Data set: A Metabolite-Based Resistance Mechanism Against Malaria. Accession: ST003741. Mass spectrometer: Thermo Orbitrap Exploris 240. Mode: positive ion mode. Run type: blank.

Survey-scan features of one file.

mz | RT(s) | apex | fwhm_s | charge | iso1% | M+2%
247.108 | 803 | 7.2e4 | 4 | - | - | -
146.165 | 803 | 5.3e4 | 6 | - | - | -
256.055 | 803 | 5.2e4 | 6 | - | - | -
197.096 | 803 | 4.9e4 | 6 | - | - | -
237.085 | 803 | 4.5e4 | 6 | - | - | -
152.129 | 803 | 4.4e4 | 6 | - | - | -
278.037 | 803 | 3.6e4 | 7 | - | - | -
255.058 | 803 | 3.1e4 | 6 | - | - | -
89.097 | 803 | 2.7e4 | 6 | - | - | -
251.077 | 803 | 1.9e4 | 5 | - | - | -
352.245 | 803 | 1.8e4 | 8 | - | - | -
257.053 | 803 | 1.8e4 | 6 | - | - | -
362.175 | 803 | 1.6e4 | 4 | - | - | -
198.160 | 803 | 1.5e4 | 34 | - | - | -
393.297 | 803 | 1.5e4 | 57 | - | - | -
156.113 | 803 | 1.4e4 | 11 | - | - | -
213.070 | 803 | 1.3e4 | 6 | - | - | -
172.169 | 803 | 1.3e4 | 29 | - | - | -
266.151 | 803 | 1.2e4 | 8 | - | - | -
284.170 | 803 | 1.2e4 | 28 | - | - | -
327.054 | 803 | 1.2e4 | 4 | - | - | -
210.089 | 803 | 1.1e4 | 4 | - | - | -
337.314 | 803 | 1.1e4 | 28 | - | - | -
184.144 | 803 | 1.1e4 | 19 | - | - | -
184.028 | 803 | 9.8e3 | 54 | - | - | -
127.123 | 803 | 9.2e3 | 18 | - | - | -
246.027 | 804 | 1.8e4 | 6 | - | - | -
84.063 | 804 | 1.1e4 | 11 | - | - | -
186.148 | 804 | 9.2e3 | 40 | - | - | -
268.009 | 805 | 1.4e4 | 6 | - | - | -
207.159 | 805 | 9.8e3 | 44 | - | - | -
185.128 | 805 | 9.2e3 | 9 | - | - | -
329.004 | 805 | 9.2e3 | 22 | - | - | -
163.965 | 805 | 9.1e3 | 5 | - | - | -
188.212 | 806 | 1.7e4 | 46 | - | - | -
147.112 | 806 | 1.3e4 | 10 | - | - | -
387.835 | 807 | 9.5e3 | 11 | - | - | -
227.122 | 808 | 1.4e4 | 77 | - | - | -
608.384 | 808 | 1.0e4 | 11 | - | - | -
132.065 | 808 | 1.2e4 | 10 | - | - | -
480.334 | 808 | 1.1e4 | 7 | - | - | -
312.238 | 809 | 1.1e4 | 29 | - | - | -
346.989 | 810 | 1.9e4 | 7 | - | - | -
384.310 | 810 | 1.2e4 | 73 | - | - | -
409.371 | 810 | 1.1e4 | 24 | - | - | -
177.113 | 810 | 1.0e4 | 17 | - | - | -
296.206 | 810 | 9.2e3 | 9 | - | - | -
251.041 | 811 | 8.4e4 | 6 | - | - | -
248.042 | 811 | 4.7e4 | 6 | - | - | -
293.009 | 811 | 3.5e4 | 7 | - | - | -
168.016 | 811 | 3.3e4 | 346 | - | - | -
328.018 | 811 | 2.3e4 | 9 | - | - | -
248.048 | 811 | 2.0e4 | 6 | - | - | -
133.086 | 811 | 1.4e4 | 280 | - | - | -
308.983 | 811 | 1.4e4 | 5 | - | - | -
314.991 | 811 | 1.4e4 | 4 | - | - | -
304.965 | 811 | 1.2e4 | 5 | - | - | -
271.027 | 811 | 1.2e4 | 5 | - | - | -
368.971 | 812 | 2.0e4 | 6 | - | - | -
250.044 | 812 | 1.9e4 | 5 | - | - | -
305.962 | 812 | 1.6e4 | 6 | - | - | -
142.097 | 812 | 1.4e4 | 59 | - | - | -
331.118 | 812 | 1.1e4 | 47 | - | - | -
358.206 | 812 | 1.1e4 | 7 | - | - | -
81.044 | 812 | 9.4e3 | 11 | - | - | -
163.965 | 812 | 9.2e3 | 17 | - | - | -
71.060 | 813 | 9.4e3 | 6 | - | - | -
890.763 | 814 | 1.5e4 | 12 | - | - | -
186.148 | 814 | 1.1e4 | 19 | - | - | -
307.891 | 816 | 1.5e4 | 8 | - | - | -
890.998 | 816 | 1.3e4 | 6 | - | - | -
112.050 | 816 | 1.1e4 | 57 | - | - | -
377.228 | 816 | 1.0e4 | 18 | - | - | -
174.112 | 816 | 9.4e3 | 7 | - | - | -
114.127 | 817 | 1.6e4 | 180 | - | - | -
168.069 | 817 | 1.1e4 | 29 | - | - | -
890.880 | 818 | 1.7e4 | 14 | - | - | -
797.209 | 818 | 1.6e4 | 8 | - | - | -
527.434 | 818 | 1.1e4 | 39 | - | - | -
156.113 | 818 | 9.1e3 | 9 | - | - | -
841.164 | 819 | 1.6e4 | 12 | 3 | 135 | -
62.060 | 819 | 1.3e4 | 129 | - | - | -
282.904 | 819 | 1.2e4 | 63 | - | - | -
294.190 | 819 | 1.0e4 | 9 | - | - | -
183.944 | 819 | 9.4e3 | 10 | - | - | -
306.893 | 820 | 1.6e4 | 64 | - | - | -
381.340 | 820 | 1.1e4 | 35 | - | - | -
274.141 | 820 | 1.0e4 | 36 | - | - | -
316.211 | 820 | 1.2e4 | 47 | - | - | -
318.227 | 820 | 1.1e4 | 17 | - | - | -
76.094 | 820 | 1.0e4 | 12 | - | - | -
286.237 | 820 | 9.8e3 | 17 | - | - | -
453.397 | 820 | 9.4e3 | 6 | - | - | -
323.885 | 821 | 1.3e4 | 65 | - | - | -
84.063 | 821 | 1.3e4 | 21 | - | - | -
305.912 | 821 | 1.1e4 | 65 | - | - | -
195.185 | 821 | 9.8e3 | 19 | - | - | -
218.222 | 822 | 3.2e4 | 40 | - | - | -
223.154 | 822 | 1.4e4 | 323 | - | - | -
230.175 | 822 | 1.2e4 | 8 | - | - | -
101.071 | 822 | 1.1e4 | 41 | - | - | -
841.443 | 823 | 1.5e4 | 8 | - | - | -
425.366 | 823 | 1.3e4 | 19 | - | - | -
185.128 | 823 | 1.1e4 | 16 | - | - | -
142.122 | 823 | 9.3e3 | 93 | - | - | -
841.388 | 824 | 2.2e4 | 7 | - | - | -
890.704 | 824 | 1.6e4 | 23 | - | - | -
307.891 | 824 | 1.5e4 | 31 | - | - | -
304.895 | 824 | 9.9e3 | 32 | - | - | -
354.284 | 824 | 9.2e3 | 16 | - | - | -
354.248 | 824 | 9.2e3 | 27 | - | - | -
464.357 | 824 | 9.2e3 | 11 | - | - | -
797.103 | 825 | 1.7e4 | 11 | - | - | -
288.180 | 825 | 1.0e4 | 82 | - | - | -
494.811 | 826 | 1.4e4 | 63 | - | - | -
448.362 | 826 | 1.2e4 | 53 | - | - | -
172.169 | 826 | 1.1e4 | 16 | - | - | -
368.864 | 826 | 1.1e4 | 67 | - | - | -
187.144 | 827 | 1.2e4 | 47 | - | - | -
186.112 | 827 | 1.1e4 | 77 | - | - | -
212.164 | 827 | 1.1e4 | 26 | - | - | -
144.065 | 827 | 1.0e4 | 17 | - | - | -
172.115 | 827 | 9.8e3 | 13 | - | - | -
843.497 | 828 | 1.2e4 | 8 | - | - | -
296.258 | 828 | 9.2e3 | 23 | - | - | -
171.005 | 829 | 1.5e4 | 197 | - | - | -
295.211 | 829 | 1.3e4 | 24 | - | - | -
857.367 | 829 | 1.3e4 | 5 | - | - | -
214.180 | 829 | 1.0e4 | 62 | - | - | -
367.268 | 829 | 9.6e3 | 11 | - | - | -
268.175 | 830 | 1.1e4 | 37 | - | - | -
332.873 | 830 | 9.9e3 | 13 | - | - | -
350.892 | 830 | 9.4e3 | 8 | - | - | -
841.220 | 831 | 2.8e4 | 8 | - | - | -
797.051 | 831 | 2.5e4 | 8 | - | - | -
841.609 | 831 | 1.6e4 | 6 | - | - | -
184.028 | 831 | 9.8e3 | 6 | - | - | -
127.123 | 831 | 9.6e3 | 5 | - | - | -
796.998 | 831 | 1.5e4 | 8 | - | - | -
394.342 | 831 | 1.2e4 | 53 | - | - | -
126.989 | 831 | 1.0e4 | 26 | - | - | -
890.822 | 832 | 4.3e4 | 8 | - | - | -
173.164 | 832 | 1.1e4 | 47 | - | - | -
314.943 | 833 | 1.4e4 | 64 | - | - | -
330.263 | 833 | 1.0e4 | 8 | - | - | -
395.355 | 833 | 9.3e3 | 25 | - | - | -
146.165 | 833 | 9.3e3 | 13 | - | - | -
301.875 | 834 | 1.2e4 | 41 | - | - | -
174.112 | 834 | 1.1e4 | 7 | - | - | -
183.944 | 834 | 1.0e4 | 14 | - | - | -
276.195 | 834 | 9.5e3 | 13 | - | - | -
890.762 | 835 | 2.0e4 | 5 | - | - | -
168.069 | 835 | 1.0e4 | 13 | - | - | -
453.397 | 835 | 9.7e3 | 11 | - | - | -
192.138 | 835 | 9.2e3 | 7 | - | - | -
144.102 | 835 | 9.1e3 | 15 | - | - | -
890.644 | 836 | 2.2e4 | 17 | - | - | -
97.039 | 836 | 1.5e4 | 152 | - | - | -
171.007 | 836 | 1.1e4 | 36 | - | - | -
329.004 | 836 | 9.2e3 | 33 | - | - | -
222.112 | 837 | 1.5e4 | 272 | - | - | -
96.080 | 837 | 1.3e4 | 18 | - | - | -
245.114 | 837 | 1.1e4 | 48 | - | - | -
252.188 | 838 | 1.4e4 | 146 | - | - | -
890.703 | 839 | 2.3e4 | 10 | - | - | -
341.243 | 839 | 1.7e4 | 300 | - | - | -
172.169 | 839 | 1.1e4 | 6 | - | - | -
207.159 | 839 | 9.8e3 | 14 | - | - | -
387.835 | 839 | 9.4e3 | 29 | - | - | -
843.610 | 840 | 2.3e4 | 6 | - | - | -
237.945 | 840 | 1.1e4 | 6 | - | - | -
284.170 | 840 | 1.1e4 | 11 | - | - | -
106.086 | 841 | 1.4e4 | 101 | - | - | -
324.237 | 842 | 1.2e4 | 37 | - | - | -
304.175 | 842 | 1.0e4 | 27 | - | - | -
890.880 | 843 | 1.4e4 | 8 | - | - | -
84.063 | 843 | 1.1e4 | 21 | - | - | -
256.227 | 843 | 1.2e4 | 23 | - | - | -
204.207 | 843 | 1.1e4 | 18 | - | - | -
163.965 | 843 | 9.9e3 | 13 | - | - | -
230.175 | 843 | 9.5e3 | 37 | - | - | -
841.499 | 844 | 2.2e4 | 14 | - | - | -
841.110 | 845 | 2.0e4 | 13 | - | - | -
425.366 | 845 | 1.2e4 | 21 | - | - | -
124.075 | 845 | 1.1e4 | 15 | - | - | -
163.123 | 845 | 1.1e4 | 14 | - | - | -
186.148 | 845 | 1.1e4 | 12 | - | - | -
302.196 | 846 | 1.6e4 | 124 | - | - | -
527.433 | 846 | 1.1e4 | 22 | - | - | -
146.165 | 846 | 9.2e3 | 10 | - | - | -
196.133 | 846 | 9.1e3 | 13 | - | - | -
226.180 | 847 | 1.5e4 | 267 | - | - | -
324.882 | 847 | 1.2e4 | 69 | - | - | -
137.045 | 847 | 1.2e4 | 30 | - | - | -
395.355 | 847 | 1.1e4 | 10 | - | - | -
155.106 | 848 | 1.6e4 | 127 | - | - | -
212.164 | 848 | 1.0e4 | 18 | - | - | -
172.106 | 848 | 9.7e3 | 20 | - | - | -
890.645 | 849 | 3.0e4 | 16 | - | - | -
335.909 | 849 | 1.2e4 | 17 | - | - | -
